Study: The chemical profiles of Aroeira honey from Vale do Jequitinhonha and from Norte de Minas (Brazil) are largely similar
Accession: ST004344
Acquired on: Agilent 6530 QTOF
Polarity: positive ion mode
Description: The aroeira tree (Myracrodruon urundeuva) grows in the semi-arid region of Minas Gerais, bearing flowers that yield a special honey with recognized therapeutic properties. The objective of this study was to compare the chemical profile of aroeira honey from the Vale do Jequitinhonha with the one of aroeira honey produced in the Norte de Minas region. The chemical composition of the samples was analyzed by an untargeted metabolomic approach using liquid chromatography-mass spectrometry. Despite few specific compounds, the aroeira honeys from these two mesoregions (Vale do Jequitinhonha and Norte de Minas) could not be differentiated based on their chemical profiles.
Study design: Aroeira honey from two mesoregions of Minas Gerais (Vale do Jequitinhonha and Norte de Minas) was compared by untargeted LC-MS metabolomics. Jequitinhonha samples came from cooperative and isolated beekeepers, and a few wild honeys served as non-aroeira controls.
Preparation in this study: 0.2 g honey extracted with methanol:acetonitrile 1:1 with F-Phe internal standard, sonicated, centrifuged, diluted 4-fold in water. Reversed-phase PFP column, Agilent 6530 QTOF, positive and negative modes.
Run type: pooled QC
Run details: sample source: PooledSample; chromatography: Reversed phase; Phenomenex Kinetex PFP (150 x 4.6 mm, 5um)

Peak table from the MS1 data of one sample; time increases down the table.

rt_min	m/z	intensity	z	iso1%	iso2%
7.91	194.117	1.1e3	-	-	-
7.92	231.121	3.3e3	-	-	-
7.92	111.043	1.9e3	-	-	-
7.92	309.122	1.5e3	-	-	-
7.92	225.112	1.2e3	-	-	-
7.93	146.061	1.8e3	-	-	-
7.93	217.105	1.6e3	-	-	-
7.94	313.176	1.6e3	-	-	-
7.94	140.958	1.4e3	-	-	-
7.94	126.968	1.3e3	-	-	-
7.95	289.119	3.1e3	-	-	-
7.95	479.166	1.8e3	-	-	-
7.95	154.975	1.1e3	-	-	-
7.95	233.136	1.1e3	-	-	-
7.96	289.116	3.7e3	1	24	-
7.96	265.022	1.4e3	-	-	-
7.96	158.154	1.1e3	-	-	-
7.97	319.129	4.1e3	1	27	-
7.97	123.045	1.5e3	-	-	-
7.97	134.097	1.1e3	-	-	-
7.98	371.168	4.0e3	-	-	-
7.98	234.044	3.3e3	-	-	-
7.98	149.060	3.2e3	-	-	-
7.98	387.160	3.0e3	-	-	-
7.98	119.049	2.3e3	-	-	-
7.98	365.107	2.0e3	-	-	-
7.98	332.020	1.6e3	-	-	-
7.98	316.174	1.6e3	-	-	-
7.98	108.057	4.6e3	-	-	-
7.98	501.158	4.1e3	1	29	-
7.98	107.049	4.1e3	-	-	-
7.98	349.140	4.0e3	-	-	-
7.98	120.057	3.5e3	-	-	-
7.98	105.044	2.1e3	-	-	-
7.98	315.155	2.0e3	-	-	-
7.98	117.058	1.8e3	-	-	-
7.98	104.056	1.5e3	-	-	-
7.98	236.130	1.5e3	-	-	-
7.98	280.048	1.1e3	-	-	-
7.99	240.061	4.3e3	-	-	-
7.99	359.121	2.6e3	-	-	-
7.99	314.160	1.9e3	-	-	-
7.99	331.134	1.6e3	-	-	-
7.99	376.078	1.3e3	-	-	-
7.99	149.083	1.3e3	-	-	-
7.99	521.182	1.1e3	-	-	-
8.00	367.150	4.7e3	1	23	-
8.00	391.204	1.9e3	-	-	-
8.00	330.188	1.6e3	-	-	-
8.00	185.108	1.6e3	-	-	-
8.00	144.082	1.6e3	-	-	-
8.00	485.129	1.6e3	-	-	-
8.00	449.192	1.2e3	-	-	-
8.00	551.231	1.2e3	-	-	-
8.00	138.097	1.1e3	-	-	-
8.00	399.124	1.1e3	-	-	-
8.01	323.161	3.4e3	-	-	-
8.01	305.152	2.2e3	-	-	-
8.02	254.093	4.7e3	-	-	-
8.02	378.120	2.3e3	1	31	-
8.02	223.065	1.3e3	-	-	-
8.03	296.150	2.1e3	-	-	-
8.03	116.931	1.5e3	-	-	-
8.03	351.080	2.0e3	-	-	-
8.03	225.109	1.6e3	-	-	-
8.03	170.995	1.5e3	-	-	-
8.03	152.978	1.1e3	-	-	-
8.04	445.796	3.0e3	-	-	-
8.04	289.092	2.2e3	-	-	-
8.04	228.102	1.7e3	-	-	-
8.04	175.087	1.3e3	-	-	-
8.04	109.028	1.3e3	-	-	-
8.05	302.196	2.0e3	-	-	-
8.05	165.055	1.9e3	-	-	-
8.05	281.102	1.2e3	-	-	-
8.06	391.285	2.3e3	1	37	-
8.06	273.184	2.1e3	-	-	-
8.06	127.039	1.6e3	-	-	-
8.06	140.955	1.3e3	-	-	-
8.06	122.966	1.2e3	-	-	-
8.06	123.117	1.2e3	-	-	-
8.06	121.101	1.1e3	-	-	-
8.07	529.202	3.6e3	-	-	-
8.07	309.098	3.3e3	-	-	-
8.07	315.157	3.1e3	1	26	-
8.07	279.159	2.6e3	-	-	-
8.07	579.293	2.2e3	1	41	-
8.07	258.077	2.0e3	-	-	-
8.07	363.116	1.7e3	-	-	-
8.07	259.206	1.3e3	-	-	-
8.07	387.120	1.2e3	-	-	-
8.07	341.267	1.2e3	-	-	-
8.07	124.040	1.1e3	-	-	-
8.08	121.029	4.0e3	-	-	-
8.08	393.298	3.5e3	-	-	-
8.08	194.117	1.4e3	-	-	-
8.08	193.930	1.1e3	-	-	-
8.09	329.172	4.0e3	-	-	-
8.09	325.271	1.7e3	-	-	-
8.09	137.964	1.2e3	-	-	-
